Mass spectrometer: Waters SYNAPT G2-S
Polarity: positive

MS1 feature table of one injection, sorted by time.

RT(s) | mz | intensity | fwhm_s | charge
366 | 947.240 | 1.1e3 | 21 | -
366 | 261.052 | 1.2e3 | 11 | -
369 | 685.172 | 2.0e3 | 30 | -
369 | 334.326 | 9.1e2 | 2 | -
370 | 834.200 | 1.4e3 | 20 | -
370 | 1021.255 | 8.9e2 | 5 | -
371 | 832.204 | 1.5e3 | 5 | -
371 | 948.240 | 9.3e2 | 8 | -
371 | 761.183 | 9.4e2 | 15 | -
374 | 236.056 | 8.9e2 | 10 | -
374 | 980.237 | 8.9e2 | 10 | -
376 | 833.202 | 1.7e3 | 5 | -
379 | 981.231 | 9.2e2 | 10 | -
379 | 947.246 | 9.1e2 | 3 | -
379 | 873.229 | 8.7e2 | 4 | -
379 | 834.204 | 9.8e2 | 1 | -
380 | 873.224 | 1.0e3 | 6 | -
380 | 908.215 | 1.1e3 | 11 | -
381 | 236.056 | 9.5e2 | 15 | 1
383 | 982.231 | 9.7e2 | 20 | -
383 | 949.239 | 8.8e2 | 19 | 1
385 | 758.188 | 2.2e3 | 5 | -
389 | 305.292 | 9.2e2 | 6 | -
389 | 908.213 | 1.2e3 | 7 | -
389 | 685.172 | 1.7e3 | 43 | -
391 | 907.210 | 9.5e2 | 2 | -
393 | 873.226 | 8.8e2 | 6 | -
394 | 514.515 | 8.6e2 | 7 | -
401 | 204.118 | 1.4e5 | 27 | 1
401 | 145.047 | 1.1e4 | 25 | -
401 | 981.231 | 8.8e2 | 9 | -
401 | 684.171 | 2.4e3 | 85 | -
402 | 144.099 | 1.8e3 | 17 | -
402 | 206.122 | 1.6e3 | 14 | -
402 | 60.082 | 1.5e3 | 22 | -
403 | 980.232 | 9.5e2 | 12 | -
416 | 141.034 | 9.5e2 | 5 | -
416 | 115.019 | 8.6e2 | 5 | -
417 | 514.513 | 9.9e2 | 7 | -
417 | 758.186 | 2.6e3 | 32 | -
421 | 131.014 | 2.3e3 | 44 | 1
421 | 161.040 | 1.0e3 | 3 | -
421 | 907.216 | 9.4e2 | 9 | -
423 | 759.188 | 1.7e3 | 2 | -
423 | 873.224 | 8.7e2 | 9 | -
425 | 149.023 | 1.7e3 | 32 | -
425 | 761.183 | 8.8e2 | 8 | -
425 | 906.216 | 9.4e2 | 8 | -
425 | 141.034 | 1.0e3 | 12 | -
445 | 906.216 | 1.2e3 | 18 | -
446 | 685.172 | 1.2e3 | 36 | -
446 | 610.157 | 9.7e2 | 18 | -
447 | 686.170 | 1.0e3 | 25 | -
449 | 237.051 | 9.4e2 | 6 | -
449 | 161.041 | 9.5e2 | 13 | -
450 | 458.453 | 1.0e3 | 14 | 1
450 | 93.000 | 8.9e2 | 17 | -
451 | 610.156 | 9.1e2 | 7 | -
452 | 514.512 | 9.5e2 | 40 | -
459 | 610.157 | 9.7e2 | 10 | -
461 | 907.216 | 9.7e2 | 13 | -
462 | 263.097 | 9.8e2 | 31 | -
463 | 237.052 | 9.7e2 | 17 | -
464 | 834.200 | 9.9e2 | 24 | -
470 | 236.056 | 2.2e3 | 32 | -
470 | 191.068 | 1.7e3 | 9 | -
473 | 906.215 | 9.1e2 | 19 | 1
473 | 161.041 | 1.3e3 | 5 | -
473 | 907.217 | 1.0e3 | 17 | -
475 | 115.019 | 1.1e3 | 23 | -
477 | 349.100 | 8.8e2 | 3 | 1
478 | 141.034 | 1.2e3 | 22 | -
478 | 834.201 | 9.4e2 | 11 | -
485 | 346.167 | 1.6e3 | 60 | -
486 | 758.186 | 2.0e3 | 30 | -
486 | 832.204 | 1.2e3 | 2 | -
486 | 760.184 | 9.3e2 | 10 | -
488 | 411.095 | 9.9e2 | 2 | -
495 | 834.200 | 9.8e2 | 15 | -
498 | 71.049 | 9.5e2 | 1 | -
507 | 760.184 | 9.6e2 | 3 | -
509 | 102.090 | 1.4e3 | 12 | 1
511 | 103.038 | 5.6e3 | 11 | -
511 | 85.028 | 1.2e3 | 9 | -
512 | 162.109 | 9.6e4 | 13 | 1
512 | 760.187 | 9.2e2 | 11 | -
514 | 686.170 | 9.4e2 | 13 | -
514 | 60.082 | 1.2e3 | 10 | -
518 | 144.099 | 2.7e3 | 9 | 1
524 | 760.184 | 9.0e2 | 24 | 1
534 | 237.053 | 8.7e2 | 8 | -
537 | 758.187 | 1.7e3 | 47 | -
539 | 161.041 | 1.5e3 | 19 | -
541 | 279.128 | 8.7e2 | 4 | -
541 | 361.353 | 8.9e2 | 6 | -
542 | 360.350 | 2.4e3 | 112 | -
542 | 141.034 | 1.5e3 | 27 | -
543 | 354.156 | 9.1e2 | 5 | -
543 | 115.020 | 1.5e3 | 3 | -
543 | 129.035 | 1.0e3 | 15 | -
